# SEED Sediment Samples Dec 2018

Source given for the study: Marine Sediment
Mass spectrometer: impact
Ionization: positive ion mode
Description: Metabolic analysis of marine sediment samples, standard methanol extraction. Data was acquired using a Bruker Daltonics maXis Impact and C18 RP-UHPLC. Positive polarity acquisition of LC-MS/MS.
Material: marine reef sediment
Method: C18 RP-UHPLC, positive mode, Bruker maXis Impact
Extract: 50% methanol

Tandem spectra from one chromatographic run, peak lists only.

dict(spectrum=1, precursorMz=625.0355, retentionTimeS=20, m_z=[477.990, 540.006, 558.016, 622.029, 623.032], height=[4, 12, 4, 100, 18])

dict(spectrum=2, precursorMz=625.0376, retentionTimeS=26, m_z=[477.989, 540.007, 558.016, 622.029, 623.031], height=[4, 11, 4, 100, 18])

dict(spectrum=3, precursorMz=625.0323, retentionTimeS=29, m_z=[477.990, 540.006, 622.029, 623.032], height=[5, 13, 100, 18])

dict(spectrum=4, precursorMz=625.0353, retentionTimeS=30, m_z=[477.990, 540.006, 622.029, 623.033], height=[4, 12, 100, 18])

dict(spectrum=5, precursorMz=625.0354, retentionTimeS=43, m_z=[540.006, 622.029, 623.032], height=[11, 100, 18])

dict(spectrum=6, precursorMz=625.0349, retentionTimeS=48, m_z=[477.989, 540.005, 558.016, 622.029, 623.032], height=[4, 12, 4, 100, 18])

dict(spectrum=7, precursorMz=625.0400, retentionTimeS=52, m_z=[477.989, 540.006, 622.029, 623.032], height=[5, 13, 100, 18])

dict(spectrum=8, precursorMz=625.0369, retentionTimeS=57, m_z=[477.989, 540.007, 622.029, 623.033], height=[5, 12, 100, 17])

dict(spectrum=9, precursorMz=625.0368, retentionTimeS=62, m_z=[477.991, 540.007, 622.029, 623.032], height=[4, 11, 100, 18])

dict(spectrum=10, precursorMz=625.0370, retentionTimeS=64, m_z=[477.990, 540.007, 558.018, 622.029, 623.032], height=[5, 12, 4, 100, 17])

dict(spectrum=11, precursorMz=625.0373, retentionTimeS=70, m_z=[477.989, 540.006, 622.029, 623.032], height=[5, 11, 100, 17])

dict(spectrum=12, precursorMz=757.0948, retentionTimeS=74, m_z=[136.073, 140.066, 644.011, 645.011], height=[21, 5, 100, 19])

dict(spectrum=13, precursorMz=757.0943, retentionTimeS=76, m_z=[136.074, 140.066, 644.011, 645.016], height=[22, 5, 100, 20])

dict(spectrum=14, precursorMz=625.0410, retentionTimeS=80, m_z=[477.990, 540.006, 622.029, 623.031], height=[4, 11, 100, 18])

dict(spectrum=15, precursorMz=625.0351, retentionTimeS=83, m_z=[477.989, 540.005, 558.016, 622.029, 623.031], height=[5, 13, 4, 100, 18])

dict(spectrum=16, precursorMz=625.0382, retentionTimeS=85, m_z=[477.989, 540.006, 622.029, 623.032], height=[4, 11, 100, 18])

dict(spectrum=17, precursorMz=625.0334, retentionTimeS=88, m_z=[477.990, 540.006, 558.017, 622.029, 623.031], height=[5, 12, 4, 100, 17])

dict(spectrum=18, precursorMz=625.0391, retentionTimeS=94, m_z=[477.990, 540.006, 622.029, 623.033], height=[4, 11, 100, 18])

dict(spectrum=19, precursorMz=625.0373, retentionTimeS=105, m_z=[477.991, 540.006, 622.029, 623.032], height=[4, 11, 100, 19])

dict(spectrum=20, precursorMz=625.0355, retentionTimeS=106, m_z=[477.990, 540.007, 622.029, 623.032], height=[4, 11, 100, 18])

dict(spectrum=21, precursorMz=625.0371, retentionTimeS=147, m_z=[477.990, 540.007, 622.029, 623.032], height=[4, 11, 100, 18])

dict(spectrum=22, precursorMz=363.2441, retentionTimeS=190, m_z=[362.242, 363.199, 363.243], height=[45, 100, 12])

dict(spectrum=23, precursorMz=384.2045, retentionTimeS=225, m_z=[89.059, 101.060, 133.083, 177.113, 384.201], height=[52, 24, 29, 20, 100])

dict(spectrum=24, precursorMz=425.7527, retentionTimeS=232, m_z=[89.061, 102.067, 124.081, 133.085, 144.078, 177.112, 221.138, 233.069, 321.124, 403.210], height=[85, 16, 20, 100, 29, 56, 16, 16, 11, 17])

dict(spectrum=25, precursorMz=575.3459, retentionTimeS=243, m_z=[80.949, 87.043, 89.059, 101.058, 133.085, 145.084, 177.110, 178.113, 239.152, 283.170], height=[5, 11, 91, 13, 100, 7, 16, 8, 6, 5])

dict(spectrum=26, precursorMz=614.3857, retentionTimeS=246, m_z=[89.060, 131.071, 133.085, 177.112, 393.212, 437.235, 481.262, 525.292, 569.313, 581.319], height=[59, 13, 100, 39, 16, 35, 35, 30, 33, 13])

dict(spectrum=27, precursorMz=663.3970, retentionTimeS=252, m_z=[87.045, 89.060, 102.067, 127.075, 133.086, 134.088, 145.087, 177.112, 221.138, 622.032], height=[27, 64, 8, 6, 100, 8, 9, 42, 9, 38])

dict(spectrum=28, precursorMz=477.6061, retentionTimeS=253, m_z=[89.060, 133.086, 177.112, 349.188, 393.212, 405.210, 437.238, 449.233, 475.326, 475.828], height=[100, 93, 43, 24, 41, 45, 61, 55, 40, 41])

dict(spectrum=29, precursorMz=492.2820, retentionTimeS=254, m_z=[89.060, 133.086, 144.077, 177.113, 349.186, 393.215, 405.211, 437.235, 449.233, 481.261], height=[100, 77, 21, 44, 24, 27, 25, 50, 32, 46])

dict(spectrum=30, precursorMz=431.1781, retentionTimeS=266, m_z=[89.060, 124.937, 145.121, 185.115, 287.063, 288.067, 431.178], height=[1, 15, 1, 4, 12, 1, 100])

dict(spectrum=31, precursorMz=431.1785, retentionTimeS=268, m_z=[124.937, 185.115, 287.064, 288.069, 431.178], height=[16, 5, 13, 2, 100])

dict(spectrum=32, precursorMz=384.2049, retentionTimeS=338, m_z=[95.086, 133.027, 137.132, 140.067, 148.039, 149.023, 166.050, 234.114, 284.168], height=[7, 10, 15, 5, 7, 100, 24, 5, 12])

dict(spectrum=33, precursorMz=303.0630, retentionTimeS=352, m_z=[70.066, 88.076, 102.091, 106.085, 258.279, 284.294, 285.301], height=[11, 34, 17, 24, 18, 100, 27])

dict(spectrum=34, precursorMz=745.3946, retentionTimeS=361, m_z=[745.296, 745.395], height=[4, 100])

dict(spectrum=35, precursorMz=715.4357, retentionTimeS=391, m_z=[89.059, 133.085, 177.112, 263.236, 307.263, 308.264, 649.890, 691.076, 712.917, 715.434], height=[1, 5, 3, 2, 18, 5, 1, 2, 2, 100])

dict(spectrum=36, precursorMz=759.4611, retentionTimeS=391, m_z=[89.058, 133.085, 177.112, 226.950, 307.264, 308.268, 525.289, 693.421, 756.440, 759.460], height=[2, 3, 2, 1, 17, 3, 1, 2, 1, 100])

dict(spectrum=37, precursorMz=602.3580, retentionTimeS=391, m_z=[89.062, 131.069, 133.086, 245.228, 307.261, 308.262, 318.239, 558.330, 600.350, 602.356], height=[7, 5, 6, 5, 25, 6, 5, 8, 6, 100])

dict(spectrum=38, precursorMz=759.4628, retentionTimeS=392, m_z=[89.060, 133.085, 177.112, 307.264, 308.266, 693.418, 693.931, 756.454, 756.947, 759.460], height=[2, 6, 2, 20, 5, 2, 2, 2, 2, 100])

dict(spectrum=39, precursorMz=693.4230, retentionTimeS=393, m_z=[89.060, 133.086, 307.265, 646.382, 646.717, 690.072, 690.409, 690.745, 691.073, 693.421], height=[10, 4, 25, 5, 5, 17, 33, 16, 10, 100])

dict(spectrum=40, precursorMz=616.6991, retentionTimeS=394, m_z=[307.266, 393.970, 413.976, 415.973, 455.985, 475.993, 477.988, 540.007, 558.017, 616.698], height=[11, 18, 16, 12, 15, 17, 49, 100, 31, 83])

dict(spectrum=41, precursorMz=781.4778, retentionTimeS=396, m_z=[131.069, 133.086, 216.922, 307.260, 308.263, 781.478], height=[4, 4, 4, 15, 4, 100])

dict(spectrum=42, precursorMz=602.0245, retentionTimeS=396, m_z=[200.952, 213.185, 214.186, 226.949, 371.165, 602.020], height=[35, 100, 22, 18, 25, 29])

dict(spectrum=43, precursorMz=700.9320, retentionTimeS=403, m_z=[158.963, 166.088, 226.949, 307.262, 308.269, 343.215, 634.386, 634.891, 644.009, 700.930], height=[3, 4, 5, 15, 6, 3, 10, 9, 7, 100])

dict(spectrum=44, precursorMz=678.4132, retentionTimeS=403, m_z=[133.087, 200.953, 221.143, 305.246, 307.264, 308.265, 612.374, 612.875, 613.383, 678.417], height=[3, 3, 2, 2, 17, 2, 4, 2, 2, 100])

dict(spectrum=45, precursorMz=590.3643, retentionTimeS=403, m_z=[81.072, 109.100, 121.101, 133.085, 177.112, 307.263, 308.264, 569.313, 587.364, 590.363], height=[1, 1, 1, 2, 1, 12, 2, 1, 1, 100])

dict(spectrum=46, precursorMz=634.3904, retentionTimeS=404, m_z=[144.078, 158.963, 177.114, 226.955, 307.265, 308.264, 568.346, 568.857, 634.391], height=[2, 3, 2, 2, 16, 4, 6, 2, 100])

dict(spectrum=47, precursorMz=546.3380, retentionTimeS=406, m_z=[95.084, 216.926, 307.266, 543.365, 546.337], height=[3, 3, 12, 3, 100])

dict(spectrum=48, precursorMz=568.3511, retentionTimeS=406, m_z=[89.060, 158.966, 195.119, 226.952, 307.262, 308.267, 309.264, 437.236, 525.287, 568.349], height=[5, 3, 2, 2, 7, 4, 2, 2, 2, 100])

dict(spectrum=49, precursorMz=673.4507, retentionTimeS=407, m_z=[200.952, 262.923, 307.261, 336.925, 375.197, 673.450], height=[1, 1, 1, 1, 1, 100])

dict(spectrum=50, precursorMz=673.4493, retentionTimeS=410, m_z=[227.200, 262.926, 336.931, 671.370, 673.450], height=[10, 3, 1, 2, 100])

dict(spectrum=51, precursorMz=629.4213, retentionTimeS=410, m_z=[227.200, 228.202, 626.385, 629.421], height=[19, 4, 2, 100])

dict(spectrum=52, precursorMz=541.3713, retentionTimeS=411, m_z=[90.976, 133.085, 200.952, 227.201, 228.204, 333.185, 541.370], height=[3, 3, 9, 31, 7, 2, 100])

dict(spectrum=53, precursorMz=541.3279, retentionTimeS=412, m_z=[133.087, 227.201, 228.203, 541.327], height=[2, 24, 4, 100])

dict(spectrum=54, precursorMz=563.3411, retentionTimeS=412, m_z=[89.060, 133.084, 158.964, 166.090, 227.201, 228.203, 271.228, 333.186, 497.297, 563.339], height=[2, 2, 1, 1, 18, 4, 1, 1, 1, 100])

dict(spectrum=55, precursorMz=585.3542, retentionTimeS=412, m_z=[109.102, 133.086, 227.199, 228.202, 519.312, 519.809, 582.865, 585.354], height=[2, 3, 24, 2, 8, 4, 1, 100])

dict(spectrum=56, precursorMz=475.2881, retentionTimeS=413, m_z=[89.060, 227.201, 228.203, 475.288], height=[2, 43, 6, 100])

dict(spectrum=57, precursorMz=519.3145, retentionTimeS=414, m_z=[227.201, 409.260, 453.271, 453.778, 517.367, 519.315], height=[28, 2, 7, 3, 2, 100])

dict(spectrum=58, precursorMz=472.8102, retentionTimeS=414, m_z=[227.201, 228.204], height=[100, 15])

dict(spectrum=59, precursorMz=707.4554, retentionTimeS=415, m_z=[227.201, 707.456], height=[1, 100])

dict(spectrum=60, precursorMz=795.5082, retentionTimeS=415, m_z=[227.201, 228.204, 663.427, 795.508], height=[1, 1, 1, 100])

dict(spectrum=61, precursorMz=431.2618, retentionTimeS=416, m_z=[158.964, 226.951, 227.201, 428.752, 429.323, 431.260], height=[20, 9, 78, 12, 25, 100])

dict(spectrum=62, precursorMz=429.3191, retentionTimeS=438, m_z=[90.976, 158.965, 311.295, 312.296, 429.319], height=[2, 2, 17, 3, 100])

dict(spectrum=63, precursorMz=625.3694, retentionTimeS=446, m_z=[477.991, 540.006, 558.018, 622.029, 623.032], height=[5, 13, 4, 100, 26])

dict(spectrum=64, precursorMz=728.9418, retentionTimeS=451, m_z=[133.083, 200.952, 226.951, 307.262, 728.944], height=[5, 4, 3, 6, 100])

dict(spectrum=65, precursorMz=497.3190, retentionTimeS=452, m_z=[90.976, 128.954, 158.965, 226.952, 495.331, 497.319], height=[10, 8, 12, 12, 5, 100])

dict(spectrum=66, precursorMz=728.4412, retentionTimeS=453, m_z=[200.953, 226.951, 255.226, 307.260, 507.275, 728.444], height=[5, 3, 4, 8, 4, 100])

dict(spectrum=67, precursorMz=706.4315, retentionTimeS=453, m_z=[158.966, 226.950, 307.265, 507.263, 706.428], height=[4, 14, 4, 7, 100])

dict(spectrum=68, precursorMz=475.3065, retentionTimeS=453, m_z=[103.077, 200.952, 472.292, 475.304], height=[4, 4, 3, 100])

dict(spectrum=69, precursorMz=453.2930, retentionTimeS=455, m_z=[453.293], height=[100])

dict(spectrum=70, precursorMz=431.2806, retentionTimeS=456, m_z=[90.976, 158.964, 311.298, 429.320, 431.280], height=[11, 10, 13, 7, 100])

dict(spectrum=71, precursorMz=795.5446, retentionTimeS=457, m_z=[794.479, 794.979, 795.305, 795.544], height=[2, 1, 1, 100])

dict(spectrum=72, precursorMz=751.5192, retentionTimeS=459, m_z=[226.949, 751.518], height=[1, 100])

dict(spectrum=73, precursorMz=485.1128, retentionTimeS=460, m_z=[265.082, 485.113], height=[3, 100])

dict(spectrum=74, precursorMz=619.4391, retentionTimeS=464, m_z=[393.970, 413.977, 415.976, 455.987, 475.993, 477.990, 540.007, 541.011, 558.018, 619.439], height=[4, 2, 3, 4, 4, 6, 19, 2, 6, 100])

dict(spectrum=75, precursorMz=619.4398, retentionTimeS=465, m_z=[331.954, 393.972, 413.980, 415.973, 455.987, 475.994, 477.989, 540.006, 558.017, 619.439], height=[3, 6, 4, 4, 6, 6, 12, 31, 11, 100])

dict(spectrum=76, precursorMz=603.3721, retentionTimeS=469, m_z=[90.976, 144.079, 166.088, 200.953, 307.263, 603.371], height=[2, 1, 2, 5, 4, 100])

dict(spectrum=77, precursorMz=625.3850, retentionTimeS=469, m_z=[477.990, 540.006, 622.029, 623.032], height=[6, 13, 100, 25])

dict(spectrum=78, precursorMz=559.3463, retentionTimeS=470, m_z=[89.061, 90.976, 109.102, 128.954, 158.964, 200.954, 216.924, 263.233, 307.264, 559.345], height=[1, 1, 1, 1, 1, 1, 2, 1, 2, 100])

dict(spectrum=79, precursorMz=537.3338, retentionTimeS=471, m_z=[95.085, 123.118, 200.950, 263.233, 307.264, 535.319, 537.332], height=[1, 1, 2, 1, 3, 1, 100])

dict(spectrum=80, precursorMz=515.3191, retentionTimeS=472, m_z=[95.086, 128.953, 161.136, 307.263, 308.264, 515.319], height=[1, 1, 1, 3, 2, 100])

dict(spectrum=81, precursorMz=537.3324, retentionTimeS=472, m_z=[109.102, 200.953, 216.923, 307.260, 537.333], height=[3, 10, 3, 4, 100])

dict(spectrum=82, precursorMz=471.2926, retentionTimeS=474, m_z=[90.979, 140.069, 200.950, 471.292], height=[4, 7, 5, 100])

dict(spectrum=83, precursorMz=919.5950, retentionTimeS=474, m_z=[158.964, 307.267, 308.265, 336.929, 644.007, 919.596], height=[1, 1, 1, 1, 2, 100])

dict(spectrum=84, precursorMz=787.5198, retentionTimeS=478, m_z=[90.975, 158.965, 174.951, 200.952, 226.950, 310.922, 378.914, 446.905, 514.896, 787.519], height=[1, 1, 1, 3, 1, 2, 1, 1, 1, 100])

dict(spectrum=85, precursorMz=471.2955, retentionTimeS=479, m_z=[80.948, 132.987, 200.956, 469.313, 471.292], height=[10, 8, 21, 14, 100])

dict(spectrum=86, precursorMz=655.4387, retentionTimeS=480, m_z=[200.952, 655.440], height=[1, 100])

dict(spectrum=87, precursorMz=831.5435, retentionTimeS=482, m_z=[226.952, 831.545], height=[1, 100])

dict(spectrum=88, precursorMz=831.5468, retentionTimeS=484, m_z=[90.977, 158.966, 200.952, 216.915, 226.951, 232.910, 352.914, 420.886, 553.257, 831.548], height=[9, 7, 12, 6, 20, 7, 11, 15, 11, 100])

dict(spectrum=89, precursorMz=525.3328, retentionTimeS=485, m_z=[283.263, 284.268, 523.361, 525.331], height=[14, 3, 83, 100])

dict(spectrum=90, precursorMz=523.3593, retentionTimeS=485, m_z=[200.949, 283.264, 523.361], height=[6, 17, 100])

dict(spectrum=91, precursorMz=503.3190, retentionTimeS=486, m_z=[128.953, 283.263, 284.266, 501.383, 503.319], height=[4, 6, 3, 3, 100])

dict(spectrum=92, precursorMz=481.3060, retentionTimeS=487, m_z=[80.948, 140.069, 283.261, 479.333, 481.305], height=[2, 3, 6, 5, 100])

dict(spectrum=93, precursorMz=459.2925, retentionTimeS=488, m_z=[283.265, 457.347, 459.292], height=[35, 17, 100])

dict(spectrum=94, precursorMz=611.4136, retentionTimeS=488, m_z=[158.963, 200.952, 216.920, 331.174, 336.927, 582.366, 611.413], height=[2, 20, 3, 2, 3, 4, 100])

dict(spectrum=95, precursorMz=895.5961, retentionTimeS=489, m_z=[158.964, 216.927, 226.949, 283.267, 294.934, 352.913, 420.885, 488.890, 895.598], height=[3, 3, 5, 1, 1, 2, 1, 2, 100])

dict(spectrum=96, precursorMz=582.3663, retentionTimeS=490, m_z=[158.966, 309.282, 558.013, 582.367], height=[2, 4, 2, 100])

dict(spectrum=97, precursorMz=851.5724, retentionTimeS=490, m_z=[158.965, 200.953, 216.921, 226.952, 283.261, 378.915, 582.879, 659.291, 660.296, 851.572], height=[1, 2, 2, 1, 1, 3, 1, 1, 1, 100])

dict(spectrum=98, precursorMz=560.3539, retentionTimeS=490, m_z=[90.977, 128.956, 226.952, 309.274, 560.354], height=[1, 2, 1, 4, 100])

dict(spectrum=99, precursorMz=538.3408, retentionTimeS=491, m_z=[200.952, 216.920, 309.278, 310.281, 336.921, 538.340], height=[7, 1, 5, 2, 1, 100])

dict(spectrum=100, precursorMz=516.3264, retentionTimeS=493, m_z=[95.086, 128.953, 309.280, 310.284, 516.326], height=[1, 3, 6, 2, 100])
